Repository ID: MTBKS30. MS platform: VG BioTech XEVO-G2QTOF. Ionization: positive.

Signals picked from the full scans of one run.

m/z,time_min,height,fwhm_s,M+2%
679.462,11.59,5.7e2,3,-
171.149,11.59,4.5e2,2,-
158.117,11.59,5.2e2,3,-
680.353,11.59,4.3e2,2,-
869.426,11.59,3.1e2,1,-
821.411,11.59,3.1e2,1,-
225.168,11.59,4.7e2,4,-
349.179,11.59,3.6e2,1,-
781.381,11.59,6.2e2,1,-
502.353,11.59,5.2e2,1,-
855.587,11.59,4.7e2,1,-
767.497,11.59,3.6e2,1,-
855.545,11.59,5.3e2,1,-
281.290,11.59,3.9e2,1,-
640.542,11.59,3.7e2,1,-
793.558,11.59,3.5e2,2,-
512.305,11.59,5.8e2,1,-
591.417,11.59,3.6e2,2,-
720.361,11.59,3.4e2,1,-
508.455,11.59,3.4e2,2,-
720.404,11.59,3.3e2,1,-
524.448,11.60,7.6e2,1,-
744.588,11.60,5.9e2,2,-
480.428,11.60,4.7e2,3,-
552.483,11.60,3.2e2,2,-
586.455,11.60,7.3e2,2,-
985.642,11.60,7.2e2,2,-
793.568,11.60,3.4e2,1,-
596.514,11.60,3.4e2,3,-
741.346,11.60,7.0e2,4,-
700.567,11.60,5.9e2,1,-
720.390,11.60,5.3e2,1,-
855.567,11.60,5.3e2,1,-
821.417,11.60,3.6e2,2,-
760.396,11.60,7.4e2,1,-
719.395,11.60,5.7e2,1,-
722.507,11.60,5.4e2,1,-
524.458,11.60,5.2e2,1,-
158.117,11.60,4.4e2,1,-
254.155,11.60,3.9e2,1,-
464.438,11.60,3.6e2,1,-
941.594,11.61,7.3e2,1,-
546.379,11.61,6.6e2,1,-
760.435,11.61,4.2e2,1,-
464.432,11.61,3.9e2,2,-
678.453,11.61,5.9e2,1,-
766.543,11.61,5.3e2,1,-
512.806,11.61,4.7e2,1,-
635.438,11.61,4.0e2,4,-
788.600,11.61,3.6e2,1,-
876.670,11.61,3.5e2,1,-
569.486,11.61,3.4e2,3,-
788.471,11.61,6.4e2,4,-
811.552,11.61,4.7e2,3,-
225.164,11.61,3.6e2,1,-
502.361,11.62,6.6e2,3,-
792.566,11.62,5.0e2,1,-
781.371,11.62,3.2e2,2,-
112.088,11.62,4.1e2,1,-
235.181,11.62,3.2e2,1,-
502.342,11.62,3.0e2,1,-
943.624,11.62,3.0e2,2,-
546.384,11.62,5.3e2,1,-
124.087,11.62,4.6e2,2,-
985.623,11.62,4.3e2,3,-
761.410,11.62,3.6e2,2,-
524.456,11.62,6.0e2,1,-
788.611,11.62,4.9e2,2,-
413.297,11.63,8.3e2,1,-
781.389,11.63,4.0e2,1,-
899.575,11.63,3.3e2,3,-
942.610,11.63,5.6e2,2,-
354.411,11.63,5.0e2,2,-
607.294,11.63,3.2e2,1,-
656.505,11.63,3.1e2,1,-
413.303,11.63,8.4e2,3,-
719.393,11.63,6.5e2,2,39
832.636,11.63,3.1e2,2,-
525.227,11.63,5.8e2,3,-
788.453,11.63,3.8e2,1,-
792.554,11.63,3.6e2,1,-
338.343,11.63,3.5e2,1,-
722.497,11.63,7.3e2,1,-
766.528,11.63,7.0e2,0,-
634.427,11.63,4.2e2,1,-
546.379,11.63,3.6e2,2,-
986.647,11.63,3.1e2,2,-
158.116,11.64,4.1e2,2,-
457.317,11.64,7.1e2,1,-
766.516,11.64,8.1e2,2,-
678.469,11.64,6.9e2,1,-
335.201,11.64,4.7e2,2,-
524.447,11.64,3.4e2,2,-
722.483,11.64,4.0e2,1,-
811.539,11.64,3.8e2,2,-
351.195,11.64,3.4e2,2,-
289.144,11.65,5.1e2,1,-
700.551,11.65,5.0e2,2,-
985.632,11.65,3.6e2,2,-
490.787,11.65,3.4e2,1,-
502.342,11.65,3.4e2,1,-
534.318,11.65,3.1e2,1,-
678.460,11.65,5.2e2,3,-
525.221,11.65,5.0e2,2,-
760.421,11.65,3.7e2,1,-
810.527,11.65,5.8e2,2,-
679.348,11.65,5.0e2,2,-
764.540,11.65,4.7e2,2,-
854.576,11.65,6.5e2,1,-
941.637,11.65,6.1e2,1,-
413.298,11.65,6.4e2,1,-
898.595,11.66,7.3e2,2,-
764.529,11.66,4.3e2,1,-
568.489,11.66,3.7e2,2,-
354.404,11.66,3.9e2,1,-
941.622,11.66,8.4e2,1,-
942.603,11.66,3.6e2,1,-
236.965,11.66,3.2e2,1,-
130.155,11.66,3.0e2,1,-
457.332,11.66,5.3e2,1,-
365.163,11.66,4.7e2,1,-
112.087,11.66,4.0e2,1,-
233.080,11.66,3.8e2,1,-
512.319,11.66,3.5e2,1,-
590.411,11.66,3.4e2,1,-
525.236,11.66,3.1e2,1,-
457.323,11.66,4.8e2,2,-
656.529,11.66,3.1e2,1,-
231.100,11.67,3.4e2,1,-
413.310,11.67,3.4e2,1,-
419.317,11.67,4.1e2,2,-
236.142,11.67,4.0e2,3,-
338.339,11.67,3.3e2,1,-
855.569,11.67,3.6e2,2,-
354.409,11.67,5.2e2,1,-
335.197,11.67,4.5e2,2,-
589.421,11.67,4.2e2,1,-
722.500,11.67,3.7e2,1,-
226.177,11.67,3.3e2,1,-
289.141,11.68,7.3e2,4,-
853.596,11.68,3.6e2,1,-
942.616,11.69,4.4e2,1,-
367.192,11.69,3.0e2,1,-
854.576,11.69,4.7e2,1,-
656.526,11.69,3.4e2,1,-
810.541,11.69,5.7e2,3,-
633.447,11.69,4.6e2,1,-
429.237,11.69,4.0e2,1,-
985.649,11.70,3.2e2,1,-
766.525,11.70,3.0e2,2,-
898.608,11.70,4.4e2,1,-
354.404,11.70,4.1e2,1,-
941.606,11.70,6.9e2,1,23
809.533,11.70,6.5e2,1,-
898.580,11.70,3.5e2,3,-
457.337,11.70,3.5e2,1,-
367.189,11.70,6.3e2,4,-
130.159,11.70,6.3e2,2,-
171.149,11.71,5.5e2,5,-
457.271,11.71,8.6e2,4,-
429.240,11.71,3.5e2,1,-
207.156,11.71,3.3e2,2,-
765.493,11.71,3.4e2,1,-
898.595,11.71,5.0e2,1,-
419.316,11.71,7.4e2,5,-
765.527,11.71,5.4e2,1,-
853.580,11.71,4.2e2,1,-
354.403,11.71,4.1e2,1,-
634.442,11.71,3.0e2,1,-
525.230,11.72,8.4e2,1,-
589.415,11.72,6.4e2,1,-
240.158,11.72,4.5e2,1,-
353.210,11.72,3.1e2,1,-
171.149,11.72,5.2e2,1,-
335.203,11.72,4.8e2,1,-
381.164,11.72,3.8e2,1,-
897.575,11.72,6.7e2,1,-
633.424,11.72,5.2e2,1,-
458.270,11.73,3.8e2,1,-
158.117,11.73,6.7e2,3,-
367.184,11.73,6.2e2,1,-
335.199,11.73,6.1e2,1,-
413.298,11.73,3.7e2,3,-
233.079,11.73,3.0e2,3,-
429.235,11.73,3.5e2,2,-
365.169,11.74,4.5e2,3,-
941.623,11.74,4.3e2,1,-
633.451,11.74,3.1e2,3,-
363.156,11.74,3.3e2,3,-
338.343,11.74,4.1e2,1,-
637.401,11.74,3.8e2,1,-
349.169,11.74,5.9e2,2,-
853.554,11.74,5.1e2,2,-
170.095,11.74,4.2e2,0,-
589.406,11.74,3.9e2,2,-
351.190,11.75,6.1e2,2,-
112.088,11.75,3.7e2,3,-
721.501,11.75,3.3e2,1,-
809.537,11.75,5.3e2,1,-
289.142,11.75,7.4e2,2,-
225.171,11.75,3.5e2,2,-
240.159,11.75,3.2e2,3,-
171.149,11.76,5.6e2,7,-
457.278,11.76,5.2e2,1,-
633.426,11.76,3.7e2,1,-
677.450,11.76,4.2e2,1,-
365.175,11.76,3.2e2,1,-
353.202,11.76,3.1e2,2,-
457.264,11.76,5.7e2,1,-
207.160,11.76,3.2e2,4,-
335.195,11.76,4.3e2,3,-
765.524,11.77,3.5e2,1,-
367.193,11.77,3.1e2,1,-
289.139,11.77,8.4e2,1,-
128.109,11.77,5.9e2,2,-
351.194,11.77,4.5e2,1,-
236.143,11.77,3.8e2,0,-
225.167,11.77,3.2e2,3,-
354.405,11.77,4.1e2,1,-
254.152,11.77,3.8e2,2,-
284.333,11.77,3.3e2,1,-
326.381,11.77,3.2e2,1,-
367.187,11.78,3.7e2,3,-
351.200,11.78,3.4e2,1,-
809.529,11.78,3.1e2,1,-
226.180,11.79,3.1e2,1,-
637.409,11.79,5.8e2,6,-
354.410,11.80,5.3e2,5,-
289.143,11.80,6.3e2,2,-
419.308,11.80,4.1e2,1,-
509.319,11.80,3.0e2,0,-
501.361,11.80,3.1e2,1,-
335.196,11.81,5.2e2,3,-
158.115,11.81,4.7e2,2,-
457.271,11.81,3.6e2,1,-
787.462,11.81,8.7e2,1,-
335.200,11.81,4.1e2,1,-
792.568,11.82,8.2e2,1,-
231.100,11.82,3.6e2,2,-
289.142,11.82,6.1e2,1,-
525.234,11.82,3.8e2,1,-
240.160,11.82,3.3e2,1,-
816.495,11.83,8.0e2,1,-
225.168,11.83,4.2e2,2,-
748.411,11.84,5.8e2,1,-
349.171,11.84,3.4e2,1,-
242.286,11.84,3.1e2,2,-
766.516,11.84,4.3e2,2,-
769.375,11.84,6.3e2,2,-
146.975,11.84,4.8e2,1,-
637.403,11.84,4.3e2,1,-
525.215,11.84,4.2e2,2,-
770.366,11.84,3.2e2,2,-
793.566,11.84,8.1e2,2,-
614.490,11.84,7.4e2,3,-
849.432,11.84,3.9e2,3,-
789.446,11.84,4.7e2,1,-
153.138,11.85,6.7e2,9,-
236.141,11.85,3.5e2,1,-
820.586,11.85,3.1e2,4,-
816.507,11.85,7.1e2,1,-
788.485,11.85,4.8e2,3,-
748.432,11.85,4.5e2,1,-
637.414,11.85,4.2e2,1,-
769.395,11.85,5.3e2,1,-
809.409,11.85,4.7e2,3,-
225.168,11.85,3.5e2,1,-
234.961,11.86,3.2e2,2,-
367.190,11.86,3.2e2,1,-
708.369,11.86,4.8e2,2,-
637.404,11.86,3.8e2,1,-
769.386,11.86,7.4e2,1,-
240.159,11.86,3.4e2,2,-
354.419,11.86,3.6e2,1,-
769.360,11.86,4.5e2,1,-
816.513,11.86,4.3e2,2,-
789.435,11.86,3.7e2,0,-
289.142,11.87,5.7e2,2,-
171.148,11.87,5.4e2,1,-
897.443,11.87,3.2e2,3,-
770.387,11.87,3.2e2,2,-
254.154,11.87,3.2e2,1,-
236.143,11.87,3.1e2,2,-
351.196,11.87,3.6e2,1,-
707.364,11.87,6.5e2,2,-
793.586,11.87,3.2e2,1,-
135.080,11.87,3.1e2,2,-
525.227,11.88,5.1e2,5,-
748.413,11.88,7.7e2,1,-
787.483,11.88,5.1e2,1,-
793.561,11.88,5.8e2,3,-
809.407,11.88,3.8e2,1,-
242.289,11.88,3.3e2,2,-
769.376,11.88,6.3e2,3,-
354.410,11.89,5.4e2,2,-
211.171,11.89,3.1e2,1,-
228.196,11.89,8.2e2,3,-
849.446,11.89,3.4e2,2,-
349.170,11.89,3.6e2,1,-
793.575,11.90,6.2e2,1,-
769.392,11.90,3.8e2,1,-
526.318,11.90,3.7e2,1,-
266.156,11.90,3.2e2,1,-
789.438,11.90,3.5e2,1,-
354.405,11.90,4.0e2,1,-
969.665,11.90,3.9e2,1,-
365.173,11.90,3.5e2,2,-
254.153,11.90,3.4e2,3,-
526.327,11.90,3.6e2,1,-
367.191,11.90,3.4e2,1,-
816.497,11.90,6.4e2,2,-
242.284,11.90,3.4e2,2,-
881.581,11.90,3.1e2,1,-
236.147,11.91,3.5e2,1,-
637.412,11.91,3.1e2,1,-
226.179,11.91,4.7e2,3,-
231.098,11.91,4.2e2,1,-
124.087,11.91,5.6e2,9,-
104.107,11.92,6.9e2,6,-
708.381,11.92,3.4e2,1,-
526.827,11.92,3.2e2,1,-
158.119,11.92,4.4e2,1,-
367.185,11.92,3.6e2,2,-
182.189,11.92,3.4e2,1,-
525.227,11.92,4.6e2,5,-
970.673,11.92,4.7e2,2,-
926.641,11.92,4.8e2,1,-
158.115,11.92,3.1e2,1,-
493.846,11.93,4.4e2,1,-
613.505,11.93,3.4e2,1,-
130.156,11.93,3.8e2,1,-
927.614,11.93,3.3e2,1,-
146.980,11.93,6.3e2,3,-
1013.678,11.94,5.5e2,3,-
365.163,11.94,3.1e2,2,-
926.630,11.94,5.9e2,3,-
548.329,11.94,4.4e2,3,-
787.471,11.94,3.3e2,3,-
493.840,11.94,3.6e2,6,-
526.316,11.96,8.3e2,3,-
1013.657,11.96,4.0e2,2,-
794.543,11.97,7.1e2,2,-
505.308,11.97,3.6e2,2,-
170.093,11.97,3.6e2,1,-
749.508,11.97,7.5e2,2,-
349.178,11.97,6.0e2,4,-
207.159,11.97,3.3e2,5,-
351.185,11.97,4.7e2,1,-
504.307,11.97,8.2e2,7,-
970.657,11.98,5.2e2,3,-
351.192,11.98,3.8e2,3,-
837.590,11.98,6.5e2,1,-
883.602,11.98,3.9e2,3,-
493.849,11.98,3.7e2,1,-
537.871,11.98,3.2e2,1,-
838.575,11.98,6.6e2,4,-
504.809,11.98,4.6e2,5,-
548.336,11.98,3.9e2,4,-
494.342,11.98,3.2e2,1,-
158.115,11.99,4.4e2,2,-
969.623,11.99,4.1e2,1,-
254.151,11.99,3.2e2,2,-
794.529,11.99,3.1e2,1,-
570.349,11.99,3.1e2,1,-
526.320,11.99,8.2e2,2,-
354.411,11.99,5.4e2,1,-
750.519,11.99,5.0e2,2,-
970.645,11.99,4.4e2,1,-
482.292,11.99,3.9e2,1,-
684.566,11.99,3.8e2,1,-
504.299,11.99,6.0e2,2,-
365.169,11.99,3.4e2,1,-
234.963,11.99,3.1e2,3,-
661.480,11.99,5.0e2,1,-
925.641,12.00,8.4e2,1,-
882.593,12.00,7.8e2,1,-
339.345,12.00,3.4e2,1,-
927.634,12.00,3.4e2,2,-
146.983,12.00,3.3e2,1,-
617.441,12.00,6.9e2,0,-
927.616,12.00,3.7e2,1,-
684.559,12.00,3.7e2,1,-
640.540,12.01,3.9e2,2,-
527.316,12.01,3.6e2,2,-
794.545,12.01,6.4e2,3,-
706.511,12.01,4.0e2,1,-
970.661,12.01,3.8e2,1,-
728.589,12.01,3.8e2,1,-
926.625,12.01,7.2e2,4,-
365.175,12.02,3.4e2,1,-
750.517,12.02,4.3e2,2,-
254.152,12.02,3.6e2,1,-
596.521,12.02,3.1e2,1,-
526.316,12.02,5.5e2,1,-
684.572,12.02,4.1e2,1,-
367.190,12.02,3.9e2,4,-
573.428,12.02,3.3e2,1,-
617.443,12.02,8.7e2,4,-
335.196,12.02,5.4e2,2,-
525.242,12.02,3.1e2,0,-
